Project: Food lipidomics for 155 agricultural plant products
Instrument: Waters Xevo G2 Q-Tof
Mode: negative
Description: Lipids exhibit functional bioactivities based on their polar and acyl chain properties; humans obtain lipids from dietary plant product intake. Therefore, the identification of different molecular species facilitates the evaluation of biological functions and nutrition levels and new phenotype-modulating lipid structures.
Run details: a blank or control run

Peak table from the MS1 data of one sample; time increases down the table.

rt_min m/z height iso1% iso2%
3.76 136.053 1.8e2 - -
3.76 146.878 1.8e2 - -
3.76 189.861 3.4e2 - -
3.76 141.867 2.0e2 - -
3.77 320.716 4.5e2 - -
3.77 669.447 3.8e2 - -
3.77 119.025 2.4e2 - -
3.77 146.961 2.1e2 - -
3.77 223.841 2.3e2 - -
3.78 124.052 3.4e2 - -
3.78 299.864 2.2e2 - -
3.78 130.039 1.4e2 - -
3.78 324.712 2.6e2 - -
3.78 127.051 2.1e2 - -
3.79 160.842 3.6e2 - -
3.79 820.528 3.0e2 - -
3.79 148.048 1.4e2 - -
3.79 187.858 3.3e2 - -
3.79 836.508 2.9e2 - -
3.79 142.879 2.8e2 - -
3.79 809.491 2.1e2 - -
3.80 144.881 2.9e2 - -
3.80 146.967 2.3e2 - -
3.80 318.713 2.2e2 - -
3.80 216.878 2.2e2 - -
3.80 671.463 4.4e2 - -
3.80 245.893 2.0e2 - -
3.80 100.932 1.5e2 - -
3.81 188.854 1.4e2 - -
3.81 257.814 4.4e2 - -
3.81 216.909 1.6e2 - -
3.82 144.883 3.3e2 - -
3.82 106.039 1.8e2 - -
3.82 322.707 3.8e2 - -
3.82 124.053 2.5e2 - -
3.82 299.194 1.9e2 - -
3.82 134.039 1.7e2 - -
3.83 187.866 2.6e2 - -
3.83 121.030 2.4e2 - -
3.83 146.878 2.1e2 - -
3.84 106.042 2.5e2 - -
3.85 134.034 1.3e2 - -
3.86 162.837 2.9e2 - -
3.86 697.478 2.0e2 - -
3.86 222.835 1.4e2 - -
3.86 297.868 3.3e2 - -
3.87 216.875 2.7e2 - -
3.87 673.474 2.1e2 - -
3.87 189.858 3.1e2 - -
3.87 137.006 2.5e2 - -
3.87 136.050 2.3e2 - -
3.87 324.714 2.1e2 - -
3.87 286.754 1.8e2 - -
3.88 124.046 2.0e2 - -
3.88 173.114 1.9e2 - -
3.88 259.813 1.8e2 - -
3.88 696.473 1.7e2 - -
3.88 245.897 2.8e2 - -
3.89 259.817 2.0e2 - -
3.90 324.710 2.7e2 - -
3.90 669.458 3.1e2 - -
3.91 125.037 3.0e2 - -
3.91 130.041 1.8e2 - -
3.91 693.447 2.6e2 - -
3.91 124.051 1.5e2 - -
3.91 168.985 1.4e2 - -
3.91 299.202 2.2e2 - -
3.92 164.837 2.3e2 - -
3.92 322.717 4.3e2 - -
3.92 187.861 2.2e2 - -
3.93 137.011 2.1e2 - -
3.93 122.034 1.7e2 - -
3.93 100.933 2.0e2 - -
3.94 144.879 3.1e2 - -
3.94 695.461 2.3e2 - -
3.95 320.714 3.7e2 - -
3.95 141.869 2.2e2 - -
3.95 245.892 1.7e2 - -
3.96 669.437 3.9e2 - -
3.96 142.882 2.6e2 - -
3.96 299.863 1.6e2 - -
3.97 134.037 1.7e2 - -
3.97 245.898 1.3e2 - -
3.98 130.045 3.8e2 - -
3.98 136.052 3.2e2 - -
3.98 160.844 3.0e2 - -
3.98 148.049 2.4e2 - -
3.98 106.042 1.9e2 - -
3.98 146.963 2.6e2 - -
3.99 695.464 4.0e2 - -
3.99 189.860 3.1e2 - -
3.99 134.033 2.7e2 - -
3.99 261.889 1.6e2 - -
3.99 257.819 4.5e2 - -
3.99 100.932 1.8e2 - -
4.01 322.713 4.2e2 - -
4.01 124.051 1.5e2 - -
4.01 164.835 4.4e2 - -
4.01 712.483 1.4e2 - -
4.02 187.860 3.6e2 - -
4.02 144.884 3.0e2 - -
4.02 197.905 2.8e2 - -
4.03 670.459 1.8e2 - -
4.03 672.470 2.1e2 - -
4.03 223.839 2.8e2 - -
4.05 136.052 1.9e2 - -
4.05 164.837 1.5e2 - -
4.05 187.863 3.6e2 - -
4.06 324.707 2.3e2 - -
4.06 245.899 2.2e2 - -
4.06 322.716 3.0e2 - -
4.06 146.966 2.1e2 - -
4.06 255.822 4.0e2 - -
4.06 257.815 3.9e2 - -
4.06 243.901 3.2e2 - -
4.06 107.023 3.1e2 - -
4.06 123.054 2.1e2 - -
4.07 669.448 3.8e2 - -
4.08 144.878 2.1e2 - -
4.08 121.037 2.0e2 - -
4.08 134.037 1.8e2 - -
4.08 187.857 4.4e2 - -
4.08 320.713 3.4e2 - -
4.08 191.856 1.4e2 - -
4.08 136.053 1.3e2 - -
4.09 693.449 1.6e2 - -
4.09 106.041 1.4e2 - -
4.10 243.898 4.4e2 - -
4.11 142.882 3.0e2 - -
4.11 160.843 2.5e2 - -
4.11 162.839 2.8e2 - -
4.11 318.708 2.2e2 - -
4.11 107.027 1.6e2 - -
4.12 299.201 1.8e2 - -
4.12 181.939 1.6e2 - -
4.12 148.053 1.4e2 - -
4.13 189.853 3.5e2 - -
4.14 734.454 1.8e2 - -
4.14 107.022 1.3e2 - -
4.14 134.040 2.2e2 - -
4.14 130.040 1.7e2 - -
4.15 693.449 3.2e2 - -
4.15 141.869 1.9e2 - -
4.15 106.037 1.4e2 - -
4.15 144.879 3.1e2 - -
4.15 189.858 2.6e2 - -
4.15 216.874 2.2e2 - -
4.16 100.934 3.1e2 - -
4.16 324.712 2.1e2 - -
4.16 121.040 1.7e2 - -
4.16 299.199 2.0e2 - -
4.16 123.059 1.6e2 - -
4.16 110.043 1.3e2 - -
4.17 695.461 3.6e2 41 -
4.17 160.845 2.2e2 - -
4.17 162.835 1.9e2 - -
4.18 146.961 2.2e2 - -
4.18 143.864 2.0e2 - -
4.18 670.447 1.3e2 - -
4.20 199.805 4.4e2 - -
4.20 148.049 1.9e2 - -
4.20 137.024 1.5e2 - -
4.21 320.714 2.5e2 - -
4.21 136.049 1.7e2 - -
4.21 669.441 2.9e2 - -
4.21 259.812 1.5e2 - -
4.22 142.883 2.3e2 - -
4.22 144.878 4.2e2 - -
4.22 297.874 2.3e2 - -
4.22 691.421 3.6e2 - -
4.22 122.026 3.1e2 - -
4.22 133.036 1.8e2 - -
4.22 324.714 1.6e2 - -
4.22 100.933 1.3e2 - -
4.23 106.039 3.3e2 - -
4.23 107.023 3.2e2 - -
4.25 160.840 3.8e2 - -
4.25 303.941 2.0e2 - -
4.25 123.056 3.2e2 - -
4.25 670.443 1.8e2 - -
4.25 671.468 3.7e2 - -
4.25 146.965 2.8e2 - -
4.25 134.034 2.2e2 - -
4.26 696.469 1.7e2 - -
4.26 120.053 1.5e2 - -
4.26 693.439 2.1e2 - -
4.27 261.889 2.8e2 - -
4.27 697.471 2.0e2 - -
4.27 694.460 1.3e2 - -
4.27 127.048 3.5e2 - -
4.27 670.455 3.4e2 - -
4.28 299.200 2.9e2 - -
4.28 255.820 4.4e2 - -
4.28 189.861 2.0e2 - -
4.29 182.837 2.8e2 - -
4.29 124.052 2.2e2 - -
4.29 100.934 2.0e2 - -
4.29 261.894 1.8e2 - -
4.30 695.464 3.3e2 - -
4.30 245.894 2.5e2 - -
4.30 134.035 1.5e2 - -
4.30 157.043 2.2e2 - -
4.30 320.717 3.2e2 - -
4.30 148.050 2.4e2 - -
4.31 670.443 2.5e2 - -
4.31 107.021 2.5e2 - -
4.31 143.860 2.3e2 - -
4.31 141.869 1.4e2 - -
4.31 263.886 2.1e2 - -
4.32 121.042 2.9e2 - -
4.32 187.858 4.1e2 - -
4.33 164.832 2.8e2 - -
4.33 142.879 2.8e2 - -
4.33 144.881 3.9e2 - -
4.33 693.450 1.6e2 - -
4.34 136.047 4.2e2 - -
4.34 146.965 2.5e2 - -
4.34 141.861 2.2e2 - -
4.35 148.048 1.7e2 - -
4.35 758.459 1.4e2 - -
4.36 320.712 3.4e2 - -
4.36 243.897 4.5e2 - -
4.36 180.845 3.6e2 - -
4.36 142.878 2.6e2 - -
4.36 100.927 1.3e2 - -
4.37 324.716 3.2e2 - -
4.37 699.494 1.5e2 - -
4.37 124.051 1.4e2 - -
4.37 697.482 1.3e2 - -
4.38 109.044 2.8e2 - -
4.38 110.022 1.5e2 - -
4.38 245.890 2.7e2 - -
4.38 432.618 1.6e2 - -
4.39 695.468 2.8e2 - -
4.39 672.477 2.1e2 - -
4.40 297.866 3.4e2 - -
4.40 148.049 1.8e2 - -
4.40 121.039 2.6e2 - -
4.40 187.856 2.0e2 - -
4.40 322.709 3.4e2 - -
4.40 136.050 2.5e2 - -
4.40 299.193 1.6e2 - -
4.41 123.052 2.2e2 - -
4.41 134.035 2.0e2 - -
4.41 187.061 1.4e2 - -
4.41 167.874 2.0e2 - -
4.42 671.461 4.1e2 - -
4.42 160.838 4.0e2 - -
4.42 107.024 2.2e2 - -
4.42 322.713 3.1e2 - -
4.42 187.856 3.0e2 - -
4.43 160.845 2.8e2 - -
4.44 164.833 1.6e2 - -
4.44 673.478 1.5e2 - -
4.44 245.895 2.4e2 - -
4.44 141.866 1.6e2 - -
4.44 100.933 1.4e2 - -
4.45 693.453 1.5e2 - -
4.45 318.713 1.5e2 - -
4.45 261.888 2.6e2 - -
4.45 695.444 2.2e2 - -
4.45 669.447 4.0e2 - -
4.45 123.055 1.9e2 - -
4.46 324.710 2.6e2 - -
4.46 187.861 2.1e2 - -
4.47 124.048 1.4e2 - -
4.47 106.039 3.8e2 - -
4.48 186.857 2.7e2 - -
4.48 220.845 1.7e2 - -
4.49 694.452 1.4e2 - -
4.49 320.710 2.7e2 - -
4.49 142.881 2.6e2 - -
4.50 299.869 2.8e2 - -
4.50 691.435 2.0e2 - -
4.50 134.033 2.6e2 - -
4.50 297.865 2.2e2 - -
4.50 322.713 3.4e2 - -
4.50 164.838 2.2e2 - -
4.50 121.041 2.0e2 - -
4.51 124.049 2.2e2 - -
4.52 181.934 2.2e2 - -
4.52 695.464 3.8e2 - -
4.52 121.037 2.4e2 - -
4.53 144.880 3.7e2 - -
4.53 187.861 3.0e2 - -
4.53 106.039 2.6e2 - -
4.53 123.052 1.5e2 - -
4.53 137.008 2.8e2 - -
4.54 146.962 3.8e2 - -
4.54 167.876 2.1e2 - -
4.55 107.024 2.7e2 - -
4.55 136.051 2.3e2 - -
4.55 322.714 4.0e2 - -
4.55 162.838 3.5e2 - -
4.55 243.903 2.7e2 - -
4.55 432.623 1.4e2 - -
4.56 106.043 2.3e2 - -
4.56 137.034 1.8e2 - -
4.56 157.053 1.3e2 - -
4.57 261.894 3.1e2 - -
4.58 124.049 3.7e2 - -
4.58 136.046 2.6e2 - -
4.58 672.460 1.9e2 - -
4.59 146.970 2.7e2 - -
4.59 671.474 2.6e2 - -
4.59 324.712 1.8e2 - -
4.59 320.715 3.3e2 - -
4.59 189.857 1.8e2 - -
4.59 695.474 1.5e2 - -
4.59 141.868 1.7e2 - -
4.60 181.934 3.2e2 - -
4.60 187.863 2.2e2 - -
4.60 127.049 1.5e2 - -
4.61 130.039 2.8e2 - -
4.61 134.033 2.5e2 - -
4.61 181.939 1.6e2 - -
4.61 146.037 1.3e2 - -
4.61 695.461 2.6e2 - -
4.62 146.963 4.4e2 - -
4.62 188.857 1.3e2 - -
4.63 216.910 1.4e2 - -
4.63 182.835 2.1e2 - -
4.64 121.041 1.7e2 - -
4.64 142.880 2.2e2 - -
4.64 134.038 2.0e2 - -
4.65 671.466 4.4e2 - -
4.65 322.716 4.2e2 - -
4.65 255.820 3.6e2 - -
4.65 122.036 1.8e2 - -
4.65 259.815 1.3e2 - -
4.65 162.836 4.2e2 - -
4.65 160.841 3.0e2 - -
4.65 141.869 1.7e2 - -
4.65 169.874 1.4e2 - -
4.66 106.040 4.0e2 - -
4.66 669.445 3.2e2 - -
4.66 189.858 3.2e2 - -
4.66 145.050 1.4e2 - -
4.66 320.713 3.5e2 - -
4.66 100.933 2.2e2 - -
4.66 107.024 2.4e2 - -
4.67 146.967 3.5e2 - -
4.67 573.498 3.9e2 - -
4.67 245.895 3.4e2 - -
4.67 697.475 1.6e2 - -
4.68 299.200 2.1e2 - -
4.68 142.883 2.2e2 - -
4.69 121.040 3.2e2 - -
4.69 318.719 2.0e2 - -
4.69 574.496 1.6e2 - -
4.69 299.859 1.6e2 - -
4.69 144.885 2.8e2 - -
4.70 181.932 2.0e2 - -
4.71 142.881 2.2e2 - -
4.71 673.470 1.7e2 - -
4.71 133.038 4.4e2 - -
4.71 695.463 3.8e2 - -
4.71 671.458 3.4e2 69 -
4.71 223.838 1.9e2 - -
4.72 134.034 2.0e2 - -
4.72 259.815 2.8e2 - -
4.72 137.008 2.1e2 - -
4.72 148.049 1.9e2 - -
4.72 143.862 1.5e2 - -
4.73 261.889 3.8e2 - -
4.73 107.024 2.8e2 - -
4.74 122.036 2.0e2 - -
4.74 756.431 2.0e2 - -
4.74 699.489 1.5e2 - -
4.74 754.425 3.6e2 - -
4.74 216.870 2.0e2 - -
4.74 299.204 1.7e2 - -
4.74 324.715 3.5e2 - -
4.74 693.436 2.1e2 - -
4.74 181.939 1.9e2 - -
4.74 150.068 1.6e2 - -
4.75 144.881 4.5e2 - -
4.75 598.506 4.4e2 - -
4.75 243.900 4.2e2 - -
4.76 257.815 3.5e2 - -
4.76 137.009 2.3e2 - -
4.76 225.926 1.3e2 - -
4.76 297.871 2.5e2 - -
4.76 164.835 2.4e2 - -
4.76 261.892 2.2e2 - -
4.77 146.964 3.0e2 - -
4.77 121.039 2.2e2 - -
4.77 699.496 2.0e2 - -
4.77 134.035 4.4e2 - -
4.78 669.452 2.8e2 - -
4.78 144.054 2.5e2 - -
4.78 160.837 2.0e2 - -
4.78 182.837 2.0e2 - -
4.78 430.626 1.7e2 - -
4.79 123.055 3.3e2 - -
4.79 148.051 1.6e2 - -
4.79 257.820 4.1e2 - -
4.79 164.838 2.6e2 - -
4.80 324.717 1.9e2 - -
4.80 261.892 2.7e2 - -
